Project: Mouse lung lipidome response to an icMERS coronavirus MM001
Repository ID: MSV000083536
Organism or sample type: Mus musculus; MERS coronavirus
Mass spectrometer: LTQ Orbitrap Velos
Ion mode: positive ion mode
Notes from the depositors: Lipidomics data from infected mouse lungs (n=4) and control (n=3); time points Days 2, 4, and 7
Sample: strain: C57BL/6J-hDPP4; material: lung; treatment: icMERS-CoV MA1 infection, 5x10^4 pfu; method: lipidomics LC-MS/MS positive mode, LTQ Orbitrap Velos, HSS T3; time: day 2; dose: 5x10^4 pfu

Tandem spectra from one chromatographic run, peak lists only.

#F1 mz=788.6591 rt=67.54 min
    184.0524: 100
    184.9722: 7
    287.2518: 4
    313.3898: 3
    392.3177: 10
    420.3698: 2
    467.5008: 39
    487.5380: 2
    489.5543: 5
    491.5097: 10
    493.5004: 3
    515.4772: 17
    517.6039: 3
    521.5629: 20
    543.5853: 3
    547.5872: 5
    549.6411: 5
    573.6624: 5
    575.6287: 39
    577.7185: 19
    599.6141: 7
    601.6210: 7
    603.6381: 17
    647.7546: 6
    753.7836: 6
    769.9076: 7
    770.8745: 23
    771.8014: 48

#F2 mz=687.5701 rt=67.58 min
    197.0834: 5
    293.2756: 8
    301.3578: 7
    319.2470: 35
    349.3987: 6
    365.4453: 4
    369.4284: 10
    429.2053: 5
    430.2868: 7
    431.2160: 13
    432.0755: 7
    505.6714: 5
    547.5791: 5
    571.6684: 4
    573.6418: 5
    589.6937: 4
    600.6767: 4
    613.7015: 5
    627.7840: 6
    629.7585: 35
    641.8014: 4
    645.8002: 7
    651.7918: 9
    652.7740: 4
    655.7341: 5
    669.2104: 23
    669.8334: 100
    670.7256: 19

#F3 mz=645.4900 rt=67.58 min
    197.0956: 26
    267.3306: 5
    295.3275: 4
    309.3541: 7
    337.3723: 12
    351.4231: 8
    365.4100: 7
    375.4228: 4
    379.4408: 9
    393.4536: 13
    407.4400: 8
    421.5177: 9
    435.4883: 13
    449.4765: 12
    463.5279: 8
    477.5620: 8
    491.6604: 9
    519.6021: 9
    533.6835: 6
    547.7087: 7
    561.6935: 10
    575.7122: 8
    587.7557: 4
    589.7042: 9
    609.7869: 10
    613.6061: 6
    627.7700: 100
    628.7111: 5

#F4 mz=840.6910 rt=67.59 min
    184.0814: 2
    197.0586: 3
    519.5221: 5
    541.4994: 3
    543.5558: 14
    545.5730: 23
    547.5858: 17
    569.5468: 9
    571.5819: 4
    573.6024: 4
    595.5804: 15
    597.6013: 10
    599.6400: 34
    601.6196: 17
    655.6759: 9
    780.7965: 6
    781.7402: 15
    795.8101: 3
    805.7987: 9
    823.1746: 9
    823.8607: 100

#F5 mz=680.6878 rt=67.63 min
    662.8502: 100
    663.7194: 5

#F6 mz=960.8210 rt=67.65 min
    559.4874: 8
    577.5927: 4
    603.6295: 7
    605.6250: 18
    607.6622: 21
    623.6434: 5
    631.6635: 46
    632.7241: 4
    633.6194: 67
    641.5497: 14
    659.6030: 47
    660.6838: 5
    661.7155: 38
    687.7579: 8
    704.2120: 5
    825.8750: 4
    897.8341: 7
    900.9469: 4
    907.9187: 12
    910.0172: 6
    915.9266: 4
    924.9314: 8
    925.9393: 87
    942.1957: 8
    942.9161: 35
    943.8630: 100
    944.6720: 4
    951.6019: 4

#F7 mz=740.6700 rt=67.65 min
    437.4365: 6
    438.4893: 14
    439.4754: 28
    440.4740: 45
    441.4890: 35
    465.4951: 24
    466.4975: 62
    467.4909: 66
    468.4860: 5
    469.5366: 7
    495.5494: 5
    523.6407: 3
    525.6122: 2
    550.6344: 5
    551.5901: 10
    553.5815: 3
    577.6349: 9
    578.6506: 48
    579.6434: 100
    599.6041: 19
    606.6614: 8
    607.6753: 24
    609.8754: 3
    628.5994: 2
    681.6350: 5
    684.7722: 16
    722.8002: 16
    723.7769: 32

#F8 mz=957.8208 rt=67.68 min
    577.7120: 14
    578.8005: 13
    579.6306: 6
    602.5641: 7
    603.6950: 10
    604.7444: 8
    605.7325: 30
    606.7822: 33
    655.7084: 6
    658.1281: 10
    658.7745: 8
    673.8563: 6
    684.6757: 11
    701.7101: 6
    746.8499: 16
    882.9911: 6
    894.8412: 6
    897.9628: 22
    899.2554: 9
    899.9312: 17
    906.9656: 6
    911.9780: 8
    922.1377: 19
    922.8917: 100
    926.0356: 13
    939.2672: 51
    940.0422: 92
    940.9530: 76

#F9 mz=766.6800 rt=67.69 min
    95.0857: 4
    109.1012: 4
    133.0862: 2
    137.1320: 3
    155.1436: 4
    164.0083: 4
    184.0731: 100
    264.2682: 11
    465.3919: 8
    466.3972: 21
    467.4026: 25
    468.4127: 22
    469.4155: 20
    491.4076: 5
    492.4129: 20
    493.4174: 20
    494.4271: 8
    495.4323: 7
    520.4432: 10
    521.4470: 10
    548.4764: 7
    549.4776: 12
    575.5053: 3
    576.5057: 17
    577.5098: 25
    604.5388: 3
    605.5418: 12
    625.5153: 6

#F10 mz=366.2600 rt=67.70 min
    287.0656: 64
    348.2095: 100

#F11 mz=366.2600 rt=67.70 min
    109.1346: 6
    142.1473: 5
    145.1693: 9
    147.1743: 4
    159.1097: 5
    179.1760: 4
    201.1351: 6
    215.0585: 5
    216.8269: 10
    240.2269: 5
    241.3000: 4
    252.3038: 4
    258.8195: 4
    266.3001: 8
    279.1767: 11
    282.2648: 5
    293.1312: 11
    306.3409: 17
    307.2768: 17
    308.3547: 5
    309.3508: 6
    311.3457: 6
    325.2144: 4
    330.3890: 11
    331.3629: 30
    339.3175: 4
    348.3711: 100
    349.3256: 95

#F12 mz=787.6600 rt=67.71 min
    184.0889: 100
    185.0592: 5
    392.4509: 2
    393.4457: 2
    768.9690: 7
    769.8740: 33
    770.8320: 3

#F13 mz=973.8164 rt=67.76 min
    102.9053: 10
    104.9369: 10
    111.0976: 10
    131.0862: 11
    169.2063: 10
    184.0732: 100
    314.2874: 9
    425.0370: 8
    509.2078: 9
    689.5174: 14
    697.3642: 10
    766.4990: 9
    888.5035: 11
    898.8641: 10
    940.5005: 11

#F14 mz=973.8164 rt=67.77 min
    577.6499: 6
    603.9206: 6
    604.8544: 6
    605.7222: 8
    627.7213: 6
    643.8478: 8
    644.7252: 11
    645.7438: 6
    669.7435: 9
    671.7123: 6
    689.5521: 21
    690.6912: 7
    691.6861: 8
    717.8373: 9
    734.7629: 6
    897.9513: 19
    910.3595: 6
    911.0847: 16
    913.3572: 8
    914.8361: 18
    915.9429: 11
    925.0142: 7
    938.0203: 16
    938.9940: 30
    942.1234: 11
    955.0461: 40
    955.9865: 100
    957.0481: 24

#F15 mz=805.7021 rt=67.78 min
    184.1377: 41
    185.1279: 9
    420.5002: 10
    421.4943: 13
    505.6026: 5
    506.5782: 6
    521.5508: 6
    522.6925: 5
    523.5989: 4
    524.6202: 9
    525.5062: 5
    532.6024: 9
    549.6407: 9
    551.6160: 5
    577.6862: 10
    578.6698: 31
    603.7632: 5
    606.7191: 10
    620.7507: 9
    649.6689: 4
    664.8258: 19
    745.7950: 16
    746.7141: 27
    747.7914: 7
    762.8403: 6
    769.9503: 5
    787.8529: 100
    788.9103: 49

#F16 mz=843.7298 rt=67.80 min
    184.0652: 100
    184.9224: 3
    574.4578: 3
    825.8542: 43
    826.8997: 11

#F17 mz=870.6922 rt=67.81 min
    184.0413: 100
    185.0027: 3
    551.6267: 3
    552.6619: 4
    588.6569: 2
    608.6690: 3
    614.5967: 4
    685.7379: 10
    810.8250: 2
    811.8348: 3
    851.9934: 4
    852.9662: 13
    853.8960: 7

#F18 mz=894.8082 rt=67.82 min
    184.0756: 11
    524.8378: 3
    525.7495: 3
    577.6991: 3
    578.6223: 5
    579.6453: 7
    593.6865: 3
    594.6645: 4
    595.6555: 7
    596.6188: 10
    597.6200: 17
    598.6040: 20
    599.6371: 17
    600.8735: 3
    601.6476: 3
    613.6718: 2
    620.7002: 8
    621.6716: 10
    639.6191: 4
    709.7770: 4
    835.8066: 5
    859.9988: 8
    876.9733: 7
    877.8806: 100

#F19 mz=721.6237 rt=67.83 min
    125.0004: 5
    184.0733: 93
    185.0765: 12
    249.0136: 5
    267.0237: 3
    343.0556: 100
    375.1558: 8
    393.1652: 3
    469.1961: 78
    595.3369: 35

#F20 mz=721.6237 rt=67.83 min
    184.1088: 7
    469.3258: 10
    595.4841: 100
    596.4755: 11
    702.8605: 3
    703.8218: 4
    704.8990: 3

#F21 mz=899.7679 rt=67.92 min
    577.6161: 6
    589.6108: 5
    599.7415: 3
    601.6759: 5
    603.6383: 3
    605.6962: 23
    614.7395: 3
    615.6290: 100
    616.8210: 6
    617.6529: 82
    619.6560: 5
    643.6556: 16
    714.7914: 5
    881.0684: 3
    881.9619: 13
    882.8875: 4

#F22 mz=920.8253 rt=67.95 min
    124.9998: 2
    184.0732: 100
    317.2080: 4
    319.2247: 3
    637.4796: 3
    639.4927: 6

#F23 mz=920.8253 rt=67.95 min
    575.7382: 27
    576.6285: 18
    577.7367: 33
    593.6901: 14
    603.7097: 27
    604.7473: 24
    605.7304: 40
    617.6754: 11
    618.7930: 14
    619.6825: 56
    620.7260: 63
    621.6921: 100
    622.7861: 11
    623.7335: 27
    637.7072: 31
    639.6799: 40
    641.7432: 15
    643.6964: 14
    646.9134: 31
    647.8065: 45
    735.7804: 44
    860.9138: 10
    861.7872: 14
    885.3586: 11
    886.0533: 45
    902.4381: 14
    903.1848: 39
    903.9792: 65

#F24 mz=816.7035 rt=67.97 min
    184.0975: 18
    185.1572: 2
    517.5745: 4
    519.6043: 53
    521.6133: 3
    545.6088: 40
    547.6149: 3
    573.6600: 37
    575.6301: 6
    599.6708: 32
    601.7417: 4
    781.8199: 9
    799.0320: 7
    799.8425: 100
    800.5203: 4

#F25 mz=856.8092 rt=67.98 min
    184.1307: 22
    478.5485: 7
    523.4449: 6
    538.7298: 8
    558.5899: 6
    573.6546: 10
    575.6855: 17
    577.7400: 8
    579.6168: 9
    593.7222: 6
    599.7794: 7
    600.7680: 32
    601.5953: 57
    602.5354: 15
    603.6881: 8
    615.7821: 5
    685.7006: 6
    716.9492: 11
    745.8033: 7
    781.8552: 6
    797.7803: 24
    798.7594: 30
    799.8447: 8
    816.0237: 6
    821.9850: 16
    827.8698: 7
    839.8875: 100
    840.8561: 37

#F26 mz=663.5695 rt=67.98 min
    95.0854: 3
    109.1014: 3
    439.2031: 15
    495.2657: 100
    550.5890: 3
    551.3274: 58
    607.3903: 13

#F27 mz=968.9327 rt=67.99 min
    561.6962: 9
    621.5736: 12
    622.6254: 41
    623.6780: 50
    624.6981: 5
    645.5319: 10
    646.6792: 26
    647.6573: 39
    648.7051: 17
    649.7332: 22
    653.7431: 6
    655.8074: 7
    667.5989: 12
    669.7023: 13
    671.7636: 8
    673.6882: 10
    685.6827: 5
    686.7426: 5
    908.2178: 6
    909.0702: 18
    909.9736: 15
    923.2078: 6
    924.0870: 11
    933.9301: 31
    950.2814: 7
    951.2297: 52
    951.9457: 100
    952.8408: 6

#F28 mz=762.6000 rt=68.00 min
    184.1029: 100
    185.0100: 8
    506.5474: 3
    577.6359: 2
    579.7141: 6
    621.6685: 3
    743.9493: 3
    744.9028: 8
    745.9242: 8

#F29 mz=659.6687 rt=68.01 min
    225.1328: 6
    267.2377: 8
    281.2171: 9
    295.2650: 8
    309.2988: 8
    323.3294: 10
    337.3552: 9
    351.3680: 8
    365.3372: 12
    379.3782: 9
    393.4231: 9
    407.3965: 11
    435.4615: 10
    449.4658: 8
    463.5282: 7
    477.5065: 8
    491.5630: 7
    533.6976: 8
    561.6949: 6
    575.7612: 7
    589.5347: 7
    599.7348: 7
    601.6848: 6
    603.6503: 6
    613.8243: 7
    623.8023: 8
    641.7349: 100
    642.6886: 12

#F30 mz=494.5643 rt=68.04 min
    493.4586: 1
    493.5555: 1
    494.2541: 1
    494.2898: 1
    494.3217: 1
    494.3548: 1
    494.4339: 19
    494.5662: 100
    494.6873: 1
    494.7210: 1
    494.7531: 1
    494.7875: 1
    494.8199: 1
    494.8530: 1

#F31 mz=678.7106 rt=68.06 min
    95.0858: 1
    109.1014: 1
    184.0733: 2
    323.3315: 1
    338.3780: 1
    352.3937: 16
    356.3890: 3
    366.3734: 16
    370.3685: 1
    422.4359: 1
    649.7051: 5
    650.7081: 1
    660.7013: 13
    661.7025: 1
    678.7122: 100

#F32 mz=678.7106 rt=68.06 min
    643.8048: 10
    649.9644: 8
    660.1371: 8
    660.9052: 74
    661.8130: 100

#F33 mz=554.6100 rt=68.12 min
    296.5817: 26
    297.5575: 30
    536.0059: 100

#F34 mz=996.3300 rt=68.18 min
    207.0364: 21
    208.1022: 10
    209.0971: 8
    221.0999: 83
    222.1232: 27
    223.1133: 17
    281.1024: 46
    282.0941: 18
    283.1190: 18
    295.1722: 84
    296.1701: 37
    297.0885: 33
    355.1642: 5
    369.2154: 100
    370.2304: 47
    371.2527: 63
    443.2455: 10
    444.3120: 10
    445.2807: 7
    630.7954: 7
    648.6854: 9
    649.7061: 11
    650.6681: 14
    696.7784: 5
    936.0288: 7
    936.9677: 5
    978.0394: 27
    979.1943: 54

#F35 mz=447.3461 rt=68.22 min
    85.1199: 20
    99.1109: 16
    141.0760: 63
    149.1030: 4
    289.1780: 100
    307.1996: 31

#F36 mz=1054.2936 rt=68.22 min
    149.0450: 88
    150.0438: 8
    167.0555: 20
    221.0842: 87
    222.0844: 22
    225.0429: 58
    226.0429: 12
    239.0948: 38
    240.0950: 10
    264.2687: 10
    281.0513: 59
    282.0524: 22
    285.0098: 40
    286.0096: 13
    299.0621: 86
    300.0619: 27
    341.0184: 41
    342.0191: 18
    344.9760: 15
    355.0702: 100
    356.0708: 47
    359.0287: 61
    360.0294: 26
    400.9855: 12
    415.0372: 27
    416.0371: 16
    429.0870: 12
    430.0892: 10

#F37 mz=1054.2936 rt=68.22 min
    147.0657: 4
    149.0449: 62
    167.0553: 15
    207.0316: 3
    209.0114: 2
    221.0841: 74
    225.0426: 44
    239.0947: 33
    266.9983: 5
    281.0512: 53
    283.0316: 2
    285.0096: 35
    295.1027: 3
    299.0617: 76
    326.9643: 3
    341.0182: 34
    344.9766: 15
    355.0699: 100
    359.0284: 59
    400.9841: 12
    415.0368: 30
    418.9940: 8
    429.0882: 13
    460.9493: 2
    475.0006: 5

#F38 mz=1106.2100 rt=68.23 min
    296.3312: 24
    297.3346: 17
    298.3374: 2
    300.3262: 2
    534.5970: 4
    535.6012: 6
    536.6023: 3
    552.6074: 48
    553.6108: 100
    554.6136: 50

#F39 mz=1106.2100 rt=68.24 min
    552.8169: 51
    553.7615: 100
    554.6984: 49

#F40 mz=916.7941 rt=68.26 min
    285.3073: 4
    311.2841: 2
    313.3619: 2
    491.5301: 2
    493.5225: 3
    571.6233: 30
    573.6479: 2
    595.5886: 19
    597.7291: 7
    599.6709: 8
    601.6237: 6
    603.6562: 42
    615.6633: 7
    617.6476: 100
    619.7144: 5
    623.6886: 6
    643.6411: 6
    671.7212: 4
    773.8136: 4
    881.9448: 44
    899.8688: 100

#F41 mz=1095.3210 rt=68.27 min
    484.5392: 23
    492.5434: 29
    503.4818: 17
    510.4335: 16
    512.5011: 40
    521.9888: 29
    534.5276: 21
    600.3443: 19
    604.6479: 20
    605.6711: 24
    620.8326: 19
    627.7139: 18
    634.6972: 17
    734.8413: 22
    757.6982: 20
    771.6095: 27
    772.6860: 15
    854.8641: 19
    950.4178: 17
    965.2238: 21
    992.2833: 19
    1005.1234: 17
    1015.8147: 16
    1035.1754: 30
    1037.0227: 32
    1053.7371: 16
    1077.3351: 100
    1078.1829: 59

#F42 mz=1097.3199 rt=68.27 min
    445.3829: 10
    464.4865: 28
    465.5243: 7
    492.4765: 8
    512.5607: 8
    515.3623: 15
    520.5420: 14
    605.6748: 11
    606.8028: 10
    611.6681: 7
    633.7121: 100
    634.5306: 8
    647.6067: 6
    712.8175: 16
    713.6283: 9
    794.7822: 8
    802.5901: 9
    830.8066: 12
    844.9526: 9
    851.8687: 7
    912.1255: 8
    953.1526: 16
    966.1464: 8
    1037.7178: 10
    1079.1423: 44
    1080.0232: 28
    1088.4989: 11
    1089.8339: 9

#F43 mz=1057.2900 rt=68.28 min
    266.1391: 5
    267.0230: 14
    268.0372: 7
    269.0068: 9
    281.0818: 53
    282.1124: 22
    283.1180: 16
    284.0823: 5
    327.1941: 7
    328.0991: 5
    341.1827: 19
    342.0960: 11
    343.1521: 9
    355.1177: 100
    356.1405: 76
    357.1267: 58
    358.1158: 18
    429.1558: 30
    430.1561: 33
    431.1151: 35
    432.1941: 21
    503.1795: 20
    504.2179: 32
    505.1834: 33
    506.3069: 23
    579.1743: 7
    1039.6177: 10
    1040.4688: 26

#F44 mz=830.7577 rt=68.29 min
    184.0202: 73
    185.0792: 7
    531.3280: 2
    533.6157: 4
    548.6791: 5
    562.5787: 3
    574.6525: 4
    599.6811: 3
    689.7478: 100
    770.7733: 3
    771.7469: 3
    772.7266: 2
    794.9423: 2
    812.8384: 40
    813.7500: 13

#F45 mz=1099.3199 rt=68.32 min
    464.4868: 22
    471.5531: 14
    487.3338: 22
    488.4980: 14
    490.4928: 15
    502.5613: 16
    514.3022: 20
    515.6655: 15
    522.4524: 16
    538.5950: 26
    539.5353: 23
    540.6638: 15
    552.7600: 16
    577.6839: 20
    635.9883: 38
    656.0177: 18
    702.8073: 14
    737.8087: 19
    775.3336: 15
    818.8953: 29
    976.2305: 16
    977.0438: 14
    984.2249: 13
    1001.0762: 18
    1057.1843: 20
    1063.7181: 15
    1081.2863: 79
    1082.1932: 100

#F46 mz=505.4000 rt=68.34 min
    163.1674: 4
    169.1998: 5
    220.2562: 4
    227.2621: 4
    235.2196: 5
    239.2393: 4
    245.2873: 8
    253.2859: 7
    281.1523: 9
    282.1081: 10
    283.1517: 10
    319.3851: 10
    341.2557: 4
    379.4097: 9
    389.6768: 5
    395.4838: 4
    405.7904: 4
    417.2960: 12
    429.1982: 10
    441.4280: 8
    444.3864: 4
    445.3918: 10
    447.4225: 17
    453.6655: 4
    455.5595: 5
    477.5101: 4
    487.5677: 100
    497.3012: 14

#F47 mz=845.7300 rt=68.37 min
    184.0518: 27
    185.0923: 4
    545.6671: 2
    546.6029: 5
    547.6088: 10
    548.5834: 14
    549.5940: 11
    550.5914: 9
    572.6029: 3
    573.5809: 6
    574.5969: 7
    575.6290: 2
    576.5833: 3
    589.6738: 2
    598.5674: 5
    599.5823: 12
    600.6328: 12
    601.6400: 3
    602.6491: 2
    660.7550: 2
    810.8983: 8
    827.8076: 12
    828.8384: 100

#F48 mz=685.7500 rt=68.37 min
    132.1385: 16
    133.1418: 6
    360.0295: 2
    430.0876: 2
    552.6112: 6
    553.6115: 42
    554.6146: 100
    685.7588: 9

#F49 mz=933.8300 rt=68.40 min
    603.7021: 20
    604.7651: 32
    605.7501: 9
    606.6840: 14
    614.7019: 7
    616.0239: 7
    631.6733: 14
    632.6355: 37
    633.6661: 49
    634.6742: 100
    636.7560: 12
    649.6842: 6
    651.7642: 8
    677.8055: 6
    802.8431: 9
    821.7351: 6
    846.9686: 12
    848.9224: 17
    873.8700: 21
    874.8497: 7
    875.8414: 14
    898.2000: 12
    898.9891: 65
    900.9750: 6
    902.1570: 10
    915.3357: 19
    916.0985: 72
    916.9608: 67

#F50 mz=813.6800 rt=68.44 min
    184.0381: 100
    184.8803: 3
    628.6652: 5
    754.7745: 2
    795.7913: 31

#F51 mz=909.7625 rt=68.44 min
    95.0858: 3
    109.1013: 3
    121.1010: 3
    123.1170: 2
    184.0732: 100
    185.0769: 11
